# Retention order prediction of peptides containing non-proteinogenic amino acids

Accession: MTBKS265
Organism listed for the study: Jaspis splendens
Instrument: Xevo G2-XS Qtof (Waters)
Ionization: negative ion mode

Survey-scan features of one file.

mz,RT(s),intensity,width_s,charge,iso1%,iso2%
199.804,865,3.2e2,1,-,-,-
197.811,866,3.3e2,1,-,-,-
195.809,866,3.8e2,2,-,-,-
307.859,866,3.0e2,1,-,-,-
352.862,866,3.2e2,1,-,-,-
195.815,866,3.2e2,1,-,-,-
146.938,867,5.8e2,1,-,-,-
116.927,867,3.9e2,1,-,-,-
207.929,867,3.7e2,1,-,-,-
145.934,867,5.3e2,1,-,-,-
116.931,867,4.5e2,1,1,17,-
102.950,867,4.2e2,1,-,-,-
205.846,867,3.2e2,1,-,-,-
235.926,867,5.7e2,1,-,-,-
101.940,867,3.3e2,2,-,-,-
197.807,868,4.5e2,2,-,-,-
207.931,868,3.0e2,1,-,-,-
102.950,868,5.6e2,3,-,-,-
235.928,868,5.2e2,3,-,-,-
205.840,868,3.0e2,0,-,-,-
195.817,868,2.7e2,1,-,-,-
145.932,869,5.7e2,1,-,-,-
197.811,869,4.1e2,1,-,-,-
352.858,869,2.7e2,1,-,-,-
145.936,869,4.4e2,1,-,-,-
116.927,870,4.7e2,2,-,-,-
116.930,870,3.9e2,2,-,-,-
307.856,870,3.3e2,2,-,-,-
197.811,870,2.9e2,2,-,-,-
145.928,870,4.8e2,3,-,-,-
197.806,871,4.1e2,1,-,-,-
125.874,871,3.7e2,1,-,-,-
146.938,872,6.2e2,4,-,-,-
145.935,872,5.7e2,3,-,-,-
91.001,872,3.5e2,3,-,-,-
102.947,874,5.1e2,6,-,-,-
116.928,875,4.4e2,1,-,-,-
101.939,875,3.8e2,1,-,-,-
125.873,875,3.0e2,1,-,-,-
101.945,875,3.1e2,1,-,-,-
197.808,875,5.4e2,2,-,-,-
116.931,876,3.2e2,1,-,-,-
207.931,877,3.8e2,1,-,-,-
195.813,877,2.7e2,3,-,-,-
116.937,877,3.9e2,1,-,-,-
190.931,877,3.0e2,1,-,-,-
101.944,877,3.7e2,1,-,-,-
91.004,878,4.0e2,1,-,-,-
205.840,878,2.7e2,0,-,-,-
190.931,878,3.2e2,1,-,-,-
307.860,879,3.1e2,2,-,-,-
307.853,880,3.3e2,1,-,-,-
197.813,880,3.8e2,1,-,-,-
195.809,880,2.7e2,1,-,-,-
195.814,881,5.0e2,1,-,-,-
145.928,881,5.2e2,1,-,-,-
102.952,881,5.2e2,1,-,-,-
352.862,881,3.3e2,1,-,-,-
116.928,881,4.5e2,2,-,-,-
235.924,881,5.6e2,1,-,-,-
187.938,882,3.0e2,1,-,-,-
102.948,882,6.1e2,1,-,-,-
197.809,882,4.0e2,3,-,-,-
102.945,882,3.1e2,0,-,-,-
146.941,882,6.3e2,3,-,-,-
146.937,883,5.8e2,1,-,-,-
145.934,883,4.0e2,1,-,-,-
101.941,883,3.5e2,6,-,-,-
352.856,883,3.4e2,1,-,-,-
197.806,883,2.7e2,1,-,-,-
116.929,884,5.2e2,1,-,-,-
125.877,884,2.7e2,0,-,-,-
307.864,884,2.7e2,1,-,-,-
146.938,884,5.5e2,0,-,-,-
102.950,884,4.8e2,2,-,-,-
235.931,885,3.8e2,1,-,-,-
146.944,885,4.5e2,1,-,-,-
101.943,885,3.0e2,2,-,-,-
125.874,885,2.8e2,1,-,-,-
102.953,885,4.2e2,1,-,-,-
190.930,885,3.1e2,1,-,-,-
102.947,885,6.3e2,1,-,-,-
91.004,885,5.6e2,1,-,-,-
307.856,885,3.0e2,1,-,-,-
116.929,886,5.8e2,1,-,-,-
125.873,886,3.3e2,1,-,-,-
101.940,886,3.4e2,1,-,-,-
145.931,886,6.4e2,1,-,-,-
91.004,886,4.0e2,1,-,-,-
146.936,886,3.7e2,1,-,-,-
135.904,887,3.3e2,1,-,-,-
235.923,887,3.4e2,1,-,-,-
235.929,888,5.7e2,4,-,-,-
195.812,889,3.5e2,2,-,-,-
91.004,889,4.8e2,0,-,-,-
190.927,889,2.8e2,1,-,-,-
239.904,889,2.7e2,1,-,-,-
145.928,890,6.0e2,1,-,-,-
235.927,890,5.1e2,1,-,-,-
101.942,890,2.8e2,1,-,-,-
102.948,890,6.3e2,1,-,-,-
197.810,890,2.9e2,2,-,-,-
205.841,890,2.8e2,1,-,-,-
307.853,890,2.7e2,1,-,-,-
307.859,890,3.8e2,1,-,-,-
102.953,891,4.2e2,1,-,-,-
125.873,891,3.5e2,1,-,-,-
102.946,892,3.2e2,2,-,-,-
235.925,892,4.8e2,2,-,-,-
145.938,892,3.5e2,1,-,-,-
101.944,892,2.8e2,1,-,-,-
207.834,892,3.1e2,1,-,-,-
102.949,893,6.0e2,2,-,-,-
197.810,893,4.9e2,2,-,-,-
91.004,893,4.2e2,1,-,-,-
235.922,893,4.2e2,1,-,-,-
116.928,893,5.8e2,1,-,-,-
101.942,894,4.1e2,1,-,-,-
146.943,894,4.3e2,1,-,-,-
102.955,894,3.1e2,1,-,-,-
101.939,895,3.4e2,1,-,-,-
235.927,895,5.3e2,2,-,-,-
352.854,895,4.0e2,1,-,-,-
116.930,895,3.3e2,1,-,-,-
307.856,896,3.5e2,0,-,-,-
197.813,896,4.4e2,2,-,-,-
145.926,896,2.9e2,1,-,-,-
101.943,897,3.3e2,1,-,-,-
116.928,897,4.2e2,2,-,-,-
205.843,897,2.8e2,1,-,-,-
235.930,898,5.0e2,3,1,17,-
125.871,898,2.8e2,1,-,-,-
116.929,899,6.2e2,1,-,-,-
116.926,899,3.6e2,1,-,-,-
235.934,899,5.1e2,1,-,-,-
91.002,899,5.1e2,1,-,-,-
125.876,899,2.9e2,0,-,-,-
